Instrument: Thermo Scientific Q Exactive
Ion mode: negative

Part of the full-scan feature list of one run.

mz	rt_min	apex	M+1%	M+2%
375.131	8.18	1.1e5	-	-
245.053	8.18	6.6e4	-	-
114.031	8.18	6.0e4	-	-
79.939	8.21	5.9e4	-	-
359.151	8.23	5.9e4	-	-
266.804	8.23	5.0e4	-	-
176.983	8.25	5.6e4	-	-
235.953	8.30	2.4e5	-	-
286.912	8.30	7.4e4	-	-
281.108	8.30	7.2e4	-	-
112.015	8.30	5.9e4	-	-
218.053	8.30	4.6e4	-	-
232.925	8.30	4.0e4	-	-
177.905	8.33	4.9e4	-	-
163.082	8.35	1.3e5	-	-
199.059	8.35	4.8e4	-	-
187.087	8.35	4.6e4	-	-
244.109	8.38	1.7e5	12	-
156.001	8.42	1.3e5	-	-
183.093	8.42	4.4e4	-	-
132.900	8.45	1.3e5	-	-
140.964	8.45	5.3e4	-	-
313.931	8.45	3.7e4	-	-
196.994	8.47	1.2e5	-	-
176.033	8.52	4.7e4	-	-
174.036	8.55	1.5e5	-	-
137.892	8.57	1.0e5	-	-
157.024	8.62	8.2e4	-	-
176.983	8.62	5.6e4	-	-
172.088	8.62	5.5e4	-	-
74.962	8.62	4.5e4	-	-
130.051	8.62	4.4e4	-	-
88.998	8.64	1.2e5	-	-
224.803	8.64	1.1e5	-	-
141.071	8.64	5.5e4	-	-
235.068	8.64	3.8e4	-	-
259.113	8.67	1.5e5	-	-
127.001	8.67	8.1e4	-	-
226.801	8.67	5.5e4	-	-
236.953	8.69	1.0e5	-	-
187.042	8.69	3.7e4	-	-
313.098	8.72	8.5e4	-	-
190.026	8.72	8.3e4	-	-
103.073	8.74	3.0e5	-	-
176.002	8.74	1.5e5	-	-
153.103	8.76	2.7e5	12	-
201.057	8.76	9.5e4	-	-
229.072	8.76	5.6e4	-	-
135.895	8.79	3.1e5	-	-
185.043	8.79	1.6e5	-	-
336.135	8.79	1.5e5	24	-
88.997	8.81	1.5e5	-	-
89.052	8.81	9.0e4	-	-
91.029	8.81	6.0e4	-	-
198.892	8.81	4.9e4	-	-
180.926	8.86	5.1e4	-	-
206.046	8.86	3.9e4	-	-
88.998	8.89	9.3e4	-	-
181.009	8.89	8.1e4	-	-
189.042	8.89	6.1e4	-	-
140.963	8.93	7.2e4	-	-
128.035	8.96	2.4e5	-	-
99.006	8.96	1.7e5	-	-
140.964	8.96	6.9e4	-	-
117.056	8.98	7.9e4	-	-
84.045	8.98	6.2e4	-	-
123.989	9.01	8.1e4	-	-
143.991	9.01	3.9e4	-	-
153.103	9.03	1.4e5	-	-
229.072	9.03	4.6e4	-	-
132.982	9.03	3.8e4	-	-
235.072	9.06	1.0e5	-	-
141.070	9.06	7.4e4	-	-
225.064	9.08	2.2e5	-	-
278.000	9.08	1.2e5	-	-
283.023	9.08	9.2e4	-	-
72.009	9.08	9.1e4	-	-
307.067	9.08	6.2e4	-	-
285.086	9.10	3.2e5	17	-
142.066	9.10	1.8e5	-	-
151.026	9.10	1.5e5	-	-
407.172	9.10	1.3e5	-	-
204.079	9.10	1.3e5	-	-
218.006	9.10	8.0e4	-	-
346.018	9.10	5.7e4	-	-
130.066	9.10	4.7e4	-	-
247.990	9.10	4.6e4	-	-
106.041	9.13	4.0e5	-	-
239.059	9.13	1.9e5	-	-
299.070	9.13	1.2e5	-	-
487.113	9.13	1.1e5	-	-
159.092	9.13	6.0e4	-	-
241.056	9.13	5.0e4	-	-
232.069	9.15	2.9e5	-	-
429.154	9.15	1.5e5	-	-
319.000	9.15	1.2e5	-	-
312.908	9.15	1.0e5	32	55
164.050	9.15	9.0e4	-	-
114.019	9.15	7.6e4	-	-
168.041	9.15	7.2e4	-	-
183.102	9.15	6.2e4	-	-
157.077	9.15	5.0e4	-	-
425.123	9.15	4.4e4	-	-
160.935	9.15	4.3e4	-	-
311.912	9.15	3.9e4	-	-
368.161	9.17	3.9e5	20	-
390.143	9.17	3.8e5	22	-
119.050	9.17	3.7e5	-	-
200.048	9.17	2.9e5	-	-
95.025	9.17	2.4e5	-	-
194.906	9.17	2.4e5	-	-
155.027	9.17	2.4e5	-	-
202.990	9.17	2.3e5	12	-
356.171	9.17	1.4e5	21	-
288.060	9.17	1.4e5	-	-
448.102	9.17	1.2e5	-	-
85.029	9.17	1.1e5	-	-
99.926	9.17	9.3e4	-	-
117.929	9.17	9.0e4	-	-
189.042	9.17	8.6e4	-	-
221.104	9.17	8.3e4	-	-
89.051	9.17	7.0e4	-	-
338.037	9.17	6.6e4	-	-
371.104	9.17	5.8e4	-	-
172.142	9.17	5.5e4	-	-
195.906	9.17	5.0e4	-	-
252.941	9.17	4.4e4	-	-
171.020	9.17	3.9e4	-	-
157.006	9.17	3.7e4	-	-
445.091	9.20	1.5e5	-	-
115.921	9.20	1.4e5	-	-
320.997	9.20	1.0e5	-	-
158.061	9.20	9.2e4	-	-
202.045	9.20	8.6e4	-	-
348.139	9.20	8.1e4	-	-
398.123	9.20	7.6e4	-	-
367.106	9.20	7.3e4	-	-
433.135	9.20	7.1e4	-	-
427.119	9.20	5.3e4	-	-
258.921	9.20	5.3e4	-	-
185.082	9.20	5.0e4	-	-
123.858	9.20	4.7e4	-	-
412.125	9.20	4.4e4	-	-
171.066	9.20	4.3e4	-	-
332.916	9.20	4.3e4	-	-
316.890	9.20	4.1e4	-	-
376.958	9.20	4.0e4	-	-
187.107	9.20	3.9e4	-	-
123.056	9.20	3.7e4	-	-
94.925	9.22	3.5e5	-	-
302.106	9.22	2.2e5	-	-
121.944	9.22	2.0e5	-	-
248.054	9.22	1.4e5	-	-
330.919	9.22	1.2e5	-	-
334.152	9.22	1.1e5	-	-
577.204	9.22	6.1e4	-	-
153.868	9.22	5.7e4	-	-
134.897	9.22	4.7e4	-	-
450.086	9.22	4.0e4	-	-
403.074	9.22	3.9e4	-	-
92.034	9.24	4.1e5	-	-
118.066	9.24	2.7e5	-	-
340.033	9.24	2.0e5	15	42
249.049	9.24	1.9e5	-	-
322.061	9.24	1.8e5	20	-
146.061	9.24	1.7e5	-	-
262.048	9.24	1.0e5	-	-
212.835	9.24	9.5e4	-	-
391.125	9.24	7.8e4	-	-
538.193	9.24	7.1e4	-	-
163.063	9.24	6.3e4	-	-
280.050	9.24	6.2e4	-	-
164.026	9.24	5.8e4	-	-
385.108	9.24	5.7e4	-	-
126.056	9.24	5.6e4	-	-
164.115	9.24	5.4e4	-	-
447.086	9.24	4.7e4	-	-
261.059	9.24	4.1e4	-	-
223.798	9.24	3.7e4	-	-
164.096	9.27	1.5e5	13	-
227.201	9.27	1.3e5	-	-
306.083	9.27	9.3e4	-	-
409.091	9.27	9.2e4	-	-
328.078	9.27	6.6e4	-	-
284.096	9.27	6.4e4	-	-
192.030	9.27	6.2e4	-	-
164.111	9.27	5.8e4	-	-
411.141	9.27	5.1e4	-	-
157.051	9.27	4.8e4	-	-
155.071	9.27	4.4e4	-	-
156.030	9.27	4.2e4	-	-
149.052	9.27	4.2e4	-	-
204.064	9.29	3.4e5	11	-
148.040	9.29	1.6e5	-	-
185.154	9.29	9.3e4	-	-
120.053	9.29	4.3e4	-	-
304.033	9.29	4.0e4	-	-
211.883	9.29	3.7e4	-	-
286.067	9.31	1.0e5	-	-
158.939	9.31	9.5e4	-	-
